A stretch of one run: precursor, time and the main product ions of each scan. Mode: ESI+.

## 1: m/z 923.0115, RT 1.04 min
<peaks>
923.0078, int 1000
789.9993, int 721
677.9756, int 456
565.9620, int 437
433.9463, int 345
678.9726, int 293
453.9433, int 246
341.9449, int 227
321.9323, int 222
545.9515, int 189
451.9453, int 163
790.9837, int 154
454.9377, int 135
474.9319, int 132
657.9816, int 125
342.9193, int 118
543.9529, int 104
675.9956, int 104
391.9480, int 99
319.9316, int 97
635.9879, int 97
279.9474, int 95
299.9274, int 95
250.9153, int 85
301.9132, int 85
247.9358, int 69
339.9414, int 69
175.9835, int 64
</peaks>

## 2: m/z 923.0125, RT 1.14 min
<peaks>
923.0151, int 1000
789.9901, int 879
677.9838, int 632
565.9592, int 550
321.9343, int 364
453.9512, int 283
566.9545, int 277
319.9442, int 205
320.9270, int 165
451.9444, int 157
790.9944, int 157
678.9714, int 127
545.9579, int 120
250.9054, int 114
483.0126, int 108
543.9603, int 108
247.9298, int 101
342.9227, int 101
657.9688, int 97
563.9751, int 91
434.9282, int 89
454.9303, int 89
248.9200, int 87
472.9450, int 83
638.1848, int 80
299.9315, int 76
341.9364, int 74
807.9994, int 68
</peaks>

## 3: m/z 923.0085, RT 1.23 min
<peaks>
923.0077, int 1000
789.9836, int 814
677.9712, int 601
565.9565, int 276
453.9468, int 232
321.9250, int 186
790.9822, int 179
678.9736, int 160
341.9315, int 155
563.9621, int 128
807.9963, int 122
291.9328, int 120
339.9344, int 112
543.9500, int 93
566.9573, int 88
431.9466, int 85
545.9568, int 80
412.9220, int 74
655.9749, int 72
319.9373, int 69
342.9181, int 69
459.9130, int 69
299.9244, int 66
769.9832, int 59
657.9658, int 58
348.9738, int 54
433.9293, int 54
454.9447, int 51
</peaks>

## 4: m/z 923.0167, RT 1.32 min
<peaks>
923.0153, int 1000
677.9815, int 685
789.9971, int 612
565.9645, int 428
433.9377, int 237
657.9726, int 219
411.9407, int 194
321.9280, int 187
678.9792, int 185
339.9394, int 180
319.9279, int 173
453.9445, int 164
790.9851, int 159
543.9641, int 152
342.9288, int 144
566.9499, int 128
454.9399, int 121
545.9640, int 119
451.9570, int 114
769.9788, int 105
228.9157, int 100
341.9386, int 100
533.7004, int 89
546.9450, int 87
563.9506, int 77
292.9239, int 75
808.0042, int 75
320.9165, int 70
</peaks>

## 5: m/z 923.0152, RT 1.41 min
<peaks>
789.9871, int 1000
923.0153, int 864
677.9769, int 628
565.9550, int 355
433.9452, int 250
321.9272, int 224
543.9551, int 219
454.9301, int 174
790.9933, int 174
678.9724, int 162
657.9720, int 134
453.9503, int 129
675.9667, int 128
319.9268, int 121
563.9614, int 116
341.9230, int 114
566.9604, int 97
229.9103, int 93
564.9546, int 93
431.9440, int 91
520.1221, int 91
545.9643, int 83
523.9594, int 81
451.9473, int 79
679.9856, int 74
655.9586, int 72
247.9436, int 69
238.9511, int 67
</peaks>

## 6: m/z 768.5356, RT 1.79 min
<peaks>
768.5386, int 1000
385.2670, int 269
585.3746, int 261
467.3510, int 134
386.2713, int 111
302.1975, int 80
586.3773, int 71
284.1869, int 69
202.1053, int 62
324.2191, int 58
468.3556, int 52
626.0847, int 51
402.2286, int 49
485.2029, int 40
166.1544, int 35
578.7589, int 35
184.1603, int 33
694.6725, int 32
</peaks>

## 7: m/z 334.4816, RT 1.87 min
<peaks>
202.1056, int 1000
145.0462, int 327
123.1080, int 276
193.1371, int 276
294.9200, int 255
285.1827, int 246
324.2173, int 239
284.1924, int 168
313.1122, int 158
331.1145, int 155
312.9330, int 154
276.9077, int 145
295.0982, int 137
203.1115, int 134
302.1929, int 133
120.0485, int 122
143.0898, int 120
303.1203, int 108
254.8775, int 106
267.0972, int 93
245.1461, int 87
227.1389, int 79
184.1313, int 75
249.0792, int 70
300.8991, int 70
258.8953, int 67
318.2253, int 62
221.9203, int 59
</peaks>

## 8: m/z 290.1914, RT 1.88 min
<peaks>
202.1031, int 1000
145.0438, int 400
193.1361, int 203
143.0891, int 183
123.1089, int 176
203.1083, int 120
227.1387, int 108
245.1477, int 69
228.1227, int 64
284.1840, int 60
285.1793, int 58
243.1405, int 53
162.0734, int 51
170.0776, int 49
156.1002, int 42
260.9232, int 39
146.0459, int 38
128.0970, int 35
124.1127, int 34
201.1222, int 26
115.0582, int 25
256.1134, int 25
287.0953, int 24
184.1204, int 22
166.1545, int 21
224.8939, int 21
</peaks>

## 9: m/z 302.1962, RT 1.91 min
<peaks>
202.1047, int 1000
145.0428, int 698
216.1201, int 601
123.1091, int 447
159.0633, int 375
203.1063, int 318
193.1364, int 240
302.2000, int 227
217.1213, int 174
206.1460, int 127
143.0879, int 117
162.0699, int 109
146.0465, int 89
284.1112, int 84
166.9143, int 71
232.9366, int 71
230.9270, int 70
184.1383, int 67
227.1420, int 67
283.1129, int 65
246.1267, int 63
282.8984, int 62
165.1028, int 57
228.1249, int 52
285.1817, int 52
194.1336, int 49
204.1272, int 41
</peaks>

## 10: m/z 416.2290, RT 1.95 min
<peaks>
216.1197, int 1000
416.2282, int 402
159.0587, int 291
202.1034, int 290
217.1233, int 104
242.1404, int 89
123.1107, int 67
298.1899, int 49
212.1444, int 48
218.1283, int 47
160.0621, int 46
263.8865, int 46
145.0439, int 44
228.1223, int 44
254.8830, int 42
216.8873, int 36
306.8771, int 36
381.3724, int 35
193.1337, int 34
323.8712, int 33
390.2051, int 31
246.1314, int 30
284.1820, int 29
285.1911, int 28
315.8603, int 28
334.8964, int 28
368.2279, int 28
303.8479, int 25
</peaks>

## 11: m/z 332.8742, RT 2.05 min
<peaks>
202.1059, int 1000
216.1213, int 533
143.0905, int 353
159.0629, int 275
145.0434, int 257
123.1101, int 236
294.9165, int 144
250.1548, int 130
245.1511, int 110
324.2177, int 104
203.1088, int 100
217.1252, int 95
284.1821, int 95
184.1250, int 91
312.9202, int 91
124.1124, int 78
227.1373, int 78
264.8915, int 76
276.9067, int 75
242.1369, int 73
285.1824, int 72
246.1388, int 71
228.1218, int 62
291.1895, int 60
144.0621, int 59
271.1599, int 58
156.0958, int 55
302.0909, int 55
</peaks>

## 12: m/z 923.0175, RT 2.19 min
<peaks>
677.9691, int 1000
789.9869, int 984
923.0089, int 953
565.9601, int 682
321.9256, int 304
453.9523, int 239
563.9585, int 219
433.9404, int 198
454.9401, int 162
566.9589, int 160
655.9766, int 160
807.9952, int 131
921.5106, int 128
431.9327, int 119
678.9891, int 119
250.9153, int 117
299.9223, int 117
543.9540, int 113
248.9131, int 110
319.9306, int 104
426.7781, int 99
360.9371, int 95
348.9767, int 92
657.9766, int 88
342.9226, int 81
362.9298, int 81
545.9533, int 81
462.0008, int 79
</peaks>

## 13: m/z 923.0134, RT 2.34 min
<peaks>
789.9836, int 1000
677.9727, int 951
923.0077, int 863
565.9623, int 521
790.9898, int 282
321.9389, int 228
657.9657, int 185
453.9480, int 179
675.9865, int 164
247.9329, int 158
342.9182, int 143
678.9727, int 137
320.9250, int 135
250.9055, int 131
454.9350, int 118
431.9414, int 116
545.9526, int 114
543.9691, int 110
339.9459, int 108
413.9282, int 98
583.9880, int 95
337.9431, int 93
472.9482, int 93
229.9170, int 91
563.9760, int 91
893.6288, int 85
325.7277, int 83
564.9545, int 83
</peaks>

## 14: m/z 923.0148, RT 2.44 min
<peaks>
923.0104, int 1000
789.9849, int 684
677.9779, int 655
565.9603, int 334
545.9633, int 204
319.9350, int 200
523.9703, int 179
453.9468, int 173
321.9274, int 144
678.9749, int 141
433.9466, int 132
790.9876, int 126
250.9167, int 121
432.9379, int 112
543.9604, int 112
655.9854, int 92
451.9543, int 87
339.9393, int 81
228.9064, int 79
431.9488, int 79
511.7250, int 78
623.7404, int 78
526.7584, int 74
563.9589, int 72
320.9144, int 70
576.8330, int 70
473.9538, int 69
247.9272, int 60
</peaks>

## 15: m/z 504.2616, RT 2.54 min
<peaks>
504.2609, int 1000
486.2475, int 229
442.2734, int 58
487.2547, int 44
468.2415, int 33
488.2754, int 25
424.2468, int 20
460.2760, int 18
421.0849, int 18
440.2346, int 18
428.8422, int 16
393.2159, int 16
422.2257, int 16
202.1026, int 15
285.1875, int 15
420.0652, int 15
470.7774, int 14
313.3442, int 14
471.1786, int 14
374.0645, int 14
391.0761, int 14
450.2214, int 13
468.7427, int 12
469.2358, int 10
490.2596, int 10
229.1363, int 9
289.1670, int 9
407.2572, int 9
</peaks>

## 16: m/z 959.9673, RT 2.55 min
<peaks>
488.2965, int 1000
504.2689, int 648
489.3005, int 623
490.3052, int 447
510.2731, int 370
491.2983, int 167
505.2674, int 148
412.2825, int 121
496.2787, int 101
496.7855, int 92
487.2728, int 90
526.2336, int 90
652.2400, int 82
486.2501, int 73
437.6878, int 72
487.7428, int 67
719.9421, int 67
506.2770, int 65
710.9225, int 65
413.2717, int 60
522.2296, int 55
497.7703, int 51
729.4740, int 51
504.7911, int 49
520.2444, int 49
513.2668, int 46
</peaks>

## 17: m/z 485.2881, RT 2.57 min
<peaks>
412.2832, int 1000
337.2524, int 475
413.2812, int 357
470.2871, int 235
319.2407, int 229
430.2944, int 158
338.2577, int 103
414.2889, int 73
209.1296, int 63
431.2956, int 56
320.2470, int 54
295.2357, int 41
213.1610, int 38
468.2375, int 36
442.2661, int 29
241.1863, int 28
450.2275, int 27
158.0786, int 24
452.2703, int 22
159.1097, int 22
</peaks>

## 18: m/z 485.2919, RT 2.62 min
<peaks>
392.8340, int 1000
413.2777, int 686
350.8680, int 653
368.8876, int 620
428.8597, int 537
446.8845, int 488
410.8405, int 479
262.1096, int 355
437.8482, int 339
312.8481, int 331
358.8124, int 322
470.2771, int 322
282.8672, int 314
366.7529, int 314
412.2836, int 298
285.1940, int 281
412.8682, int 215
</peaks>

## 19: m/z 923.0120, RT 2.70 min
<peaks>
923.0190, int 1000
789.9857, int 926
677.9794, int 526
321.9283, int 352
790.9861, int 350
565.9561, int 347
545.9472, int 250
657.9738, int 216
341.9384, int 213
453.9457, int 208
563.9562, int 179
792.0106, int 179
566.9374, int 158
433.9344, int 129
342.9172, int 124
320.9151, int 118
716.8480, int 118
454.9275, int 116
769.9778, int 116
319.9224, int 110
888.3052, int 108
329.9807, int 89
318.9464, int 87
451.9618, int 84
543.9757, int 79
299.9339, int 71
807.9993, int 71
271.9270, int 66
</peaks>

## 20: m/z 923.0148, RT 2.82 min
<peaks>
923.0109, int 1000
789.9844, int 914
677.9822, int 611
565.9624, int 249
321.9285, int 208
901.9785, int 200
433.9316, int 194
675.9755, int 171
657.9566, int 169
319.9330, int 166
790.9804, int 160
229.9162, int 149
453.9486, int 149
431.9470, int 143
454.9398, int 120
655.9592, int 120
297.9528, int 114
545.9595, int 111
442.0262, int 106
678.9832, int 86
339.9303, int 83
459.9714, int 77
473.9570, int 74
409.9656, int 71
544.9417, int 71
</peaks>

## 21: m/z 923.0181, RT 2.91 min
<peaks>
789.9808, int 1000
923.0106, int 797
677.9777, int 622
565.9558, int 365
545.9467, int 282
321.9215, int 239
433.9330, int 185
454.9418, int 162
675.9645, int 162
451.9372, int 152
342.9247, int 127
566.9662, int 127
322.9385, int 122
790.9855, int 117
360.9265, int 109
431.9566, int 109
678.9576, int 109
543.9496, int 102
655.9930, int 102
411.9497, int 99
803.8889, int 99
724.6838, int 96
250.9160, int 94
362.9279, int 81
341.9416, int 79
453.9397, int 71
769.9887, int 66
657.9613, int 63
</peaks>

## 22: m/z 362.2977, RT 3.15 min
<peaks>
335.1513, int 1000
340.3188, int 759
283.2616, int 568
353.1625, int 447
317.1408, int 261
302.1987, int 232
284.2607, int 184
336.1501, int 161
202.1109, int 154
341.3267, int 151
354.1535, int 91
324.2053, int 86
342.2359, int 84
323.1653, int 76
318.1274, int 71
320.9041, int 71
312.2559, int 69
303.1889, int 56
312.8718, int 56
278.8766, int 55
273.8904, int 53
301.1840, int 53
283.7144, int 52
356.9123, int 49
140.1358, int 46
327.1727, int 40
332.8945, int 40
</peaks>

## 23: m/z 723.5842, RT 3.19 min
<peaks>
340.3174, int 1000
283.2587, int 298
302.1928, int 217
341.3216, int 174
723.5897, int 145
695.9093, int 77
422.4067, int 70
366.3327, int 64
391.1832, int 57
428.8507, int 54
561.2643, int 51
623.5087, int 49
382.7441, int 48
184.1636, int 43
284.2647, int 39
128.1038, int 37
662.5278, int 35
</peaks>

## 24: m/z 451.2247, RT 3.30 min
<peaks>
451.2302, int 1000
402.1753, int 86
292.0645, int 67
437.1996, int 55
309.0692, int 42
409.0904, int 37
371.1689, int 35
410.1767, int 31
419.1905, int 31
</peaks>

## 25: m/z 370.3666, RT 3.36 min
<peaks>
370.3660, int 1000
142.1538, int 799
202.1786, int 208
143.1562, int 73
</peaks>

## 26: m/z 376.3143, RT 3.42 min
<peaks>
368.3492, int 1000
311.2947, int 811
369.3585, int 453
302.1947, int 367
376.3168, int 231
312.3020, int 181
123.1094, int 157
303.1973, int 99
202.1071, int 76
328.3297, int 62
284.1827, int 54
283.2748, int 51
315.1563, int 49
143.0904, int 48
326.7665, int 45
128.1071, int 30
</peaks>

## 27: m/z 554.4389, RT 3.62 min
<peaks>
340.3210, int 1000
283.2610, int 496
551.3500, int 238
341.3241, int 231
552.3517, int 137
554.4338, int 137
300.2802, int 87
284.2715, int 72
123.1191, int 56
342.3205, int 49
454.4628, int 34
</peaks>

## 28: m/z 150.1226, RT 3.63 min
<peaks>
150.1228, int 1000
135.0977, int 571
134.0882, int 51
136.1010, int 46
120.0732, int 41
</peaks>

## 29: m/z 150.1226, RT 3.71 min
<peaks>
150.1220, int 1000
135.0976, int 633
134.0927, int 134
136.1002, int 52
120.0709, int 20
</peaks>

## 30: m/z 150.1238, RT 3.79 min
<peaks>
150.1218, int 1000
135.0982, int 494
134.0873, int 118
136.1002, int 93
120.0708, int 34
</peaks>

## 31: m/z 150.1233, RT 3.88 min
<peaks>
150.1233, int 1000
135.0996, int 653
134.0900, int 95
136.1026, int 84
120.0750, int 25
</peaks>

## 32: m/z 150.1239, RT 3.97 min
<peaks>
150.1219, int 1000
135.0983, int 601
136.1004, int 38
134.0894, int 38
120.0724, int 29
</peaks>

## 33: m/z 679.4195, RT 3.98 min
<peaks>
679.4207, int 1000
677.4542, int 466
150.1228, int 220
399.2770, int 84
398.2747, int 51
353.2496, int 49
151.1300, int 38
259.1706, int 38
597.3621, int 30
</peaks>

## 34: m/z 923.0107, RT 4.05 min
<peaks>
923.0106, int 1000
789.9844, int 854
677.9703, int 698
565.9520, int 389
678.9704, int 339
545.9658, int 266
321.9267, int 209
250.9125, int 146
675.9747, int 140
563.9547, int 133
341.9556, int 120
319.9285, int 113
461.9881, int 90
482.9916, int 86
340.9318, int 83
453.9487, int 83
</peaks>

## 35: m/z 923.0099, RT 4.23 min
<peaks>
923.0091, int 1000
677.9830, int 759
789.9982, int 687
565.9651, int 594
453.9557, int 433
545.9531, int 388
433.9469, int 317
321.9249, int 295
678.9866, int 245
359.9509, int 241
790.9927, int 237
563.9505, int 223
523.9673, int 205
779.0566, int 187
125.9881, int 170
250.9103, int 170
566.9649, int 170
657.9709, int 129
411.9339, int 121
341.9299, int 112
</peaks>

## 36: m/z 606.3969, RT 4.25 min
<peaks>
606.3992, int 1000
603.3147, int 39
604.3640, int 27
603.4453, int 23
</peaks>

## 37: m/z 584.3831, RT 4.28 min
<peaks>
584.3848, int 1000
519.2655, int 187
520.2621, int 69
516.8154, int 29
343.1447, int 29
307.1462, int 27
581.3621, int 23
439.2282, int 21
471.2977, int 21
540.2879, int 17
450.8249, int 17
294.1933, int 16
</peaks>

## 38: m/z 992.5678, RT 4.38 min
<peaks>
519.2567, int 1000
520.2634, int 288
496.2870, int 130
497.2893, int 50
521.2626, int 49
498.2854, int 21
522.2771, int 21
</peaks>

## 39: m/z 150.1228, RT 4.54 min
<peaks>
150.1248, int 1000
135.0986, int 750
134.0929, int 152
136.0993, int 100
121.0827, int 23
122.0903, int 23
</peaks>

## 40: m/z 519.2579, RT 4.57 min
<peaks>
519.2652, int 1000
479.2701, int 963
480.2779, int 225
517.3508, int 73
481.2890, int 59
423.2204, int 51
315.2366, int 45
431.9993, int 42
251.0560, int 34
385.2383, int 32
497.2768, int 32
226.9490, int 27
516.3087, int 27
363.1714, int 26
</peaks>

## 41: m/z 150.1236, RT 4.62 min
<peaks>
150.1231, int 1000
135.0983, int 550
136.1009, int 96
134.0908, int 81
120.0766, int 15
122.0927, int 11
</peaks>

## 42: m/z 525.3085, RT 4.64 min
<peaks>
525.3087, int 1000
275.1129, int 138
481.2844, int 100
276.1149, int 71
523.2593, int 66
229.1519, int 57
230.1535, int 46
482.2906, int 33
150.1342, int 31
522.9709, int 31
</peaks>

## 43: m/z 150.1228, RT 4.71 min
<peaks>
150.1232, int 1000
135.0984, int 601
134.0901, int 104
136.1015, int 52
120.0753, int 16
</peaks>

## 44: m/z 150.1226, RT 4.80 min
<peaks>
150.1231, int 1000
135.0986, int 848
134.0906, int 145
136.0983, int 106
120.0720, int 25
</peaks>

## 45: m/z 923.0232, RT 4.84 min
<peaks>
329.2400, int 1000
923.0145, int 503
789.9906, int 445
677.9784, int 409
321.9322, int 168
565.9529, int 158
330.2506, int 146
348.9666, int 98
697.2546, int 90
451.9508, int 88
760.1860, int 84
291.9440, int 80
431.9487, int 80
536.2975, int 80
585.7638, int 80
331.2653, int 76
545.9474, int 76
678.9690, int 74
539.3659, int 72
791.0164, int 62
583.9796, int 60
341.9244, int 56
657.9580, int 56
403.9493, int 52
566.9547, int 50
</peaks>

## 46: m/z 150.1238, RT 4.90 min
<peaks>
150.1232, int 1000
135.0988, int 539
134.0910, int 153
136.1021, int 88
120.0728, int 37
</peaks>

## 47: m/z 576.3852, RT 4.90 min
<peaks>
576.3835, int 1000
536.3024, int 29
537.3100, int 28
535.2958, int 25
538.3227, int 24
150.1227, int 20
312.8806, int 20
573.4973, int 17
574.3116, int 15
460.3092, int 15
329.0853, int 14
327.6529, int 13
573.3702, int 13
573.8428, int 12
534.3706, int 9
</peaks>

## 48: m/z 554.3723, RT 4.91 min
<peaks>
554.3698, int 1000
551.3211, int 308
552.3289, int 175
552.5322, int 14
550.4684, int 7
512.2447, int 7
</peaks>

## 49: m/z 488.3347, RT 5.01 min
<peaks>
488.3329, int 1000
447.2848, int 135
449.2906, int 115
484.2916, int 65
308.9119, int 61
486.3615, int 53
485.3129, int 51
485.7794, int 43
450.2723, int 41
150.1214, int 39
486.4792, int 34
483.2992, int 29
448.2897, int 24
</peaks>

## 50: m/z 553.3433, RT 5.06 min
<peaks>
511.2930, int 1000
482.2882, int 390
512.2885, int 272
550.6252, int 182
551.3706, int 163
509.2988, int 150
481.2823, int 145
483.2856, int 143
551.6210, int 85
313.1745, int 76
513.2900, int 57
270.2859, int 49
311.2958, int 49
515.3006, int 49
</peaks>

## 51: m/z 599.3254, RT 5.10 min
<peaks>
599.3286, int 1000
495.3019, int 27
481.2874, int 21
596.3319, int 20
404.8159, int 18
395.1651, int 17
596.6165, int 15
420.3136, int 15
283.2532, int 14
312.3369, int 14
340.3735, int 14
291.1123, int 12
597.8000, int 12
583.3234, int 12
322.8668, int 11
584.3398, int 9
</peaks>

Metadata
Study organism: Multiple
Acquired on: micrOTOF-Q II
Preparation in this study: Ethyl acetate extracts of isolate cultures; LC-MS on micrOTOF-Q II.
Study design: Soil bacterial isolates were grown in media with high or low phosphate, with or without Arabidopsis root exudate, to see how phosphate and exudate change their metabolites. Each isolate from box one of the library was extracted with ethyl acetate.
This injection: extract: ethyl acetate; strain: isolate 209
Accession: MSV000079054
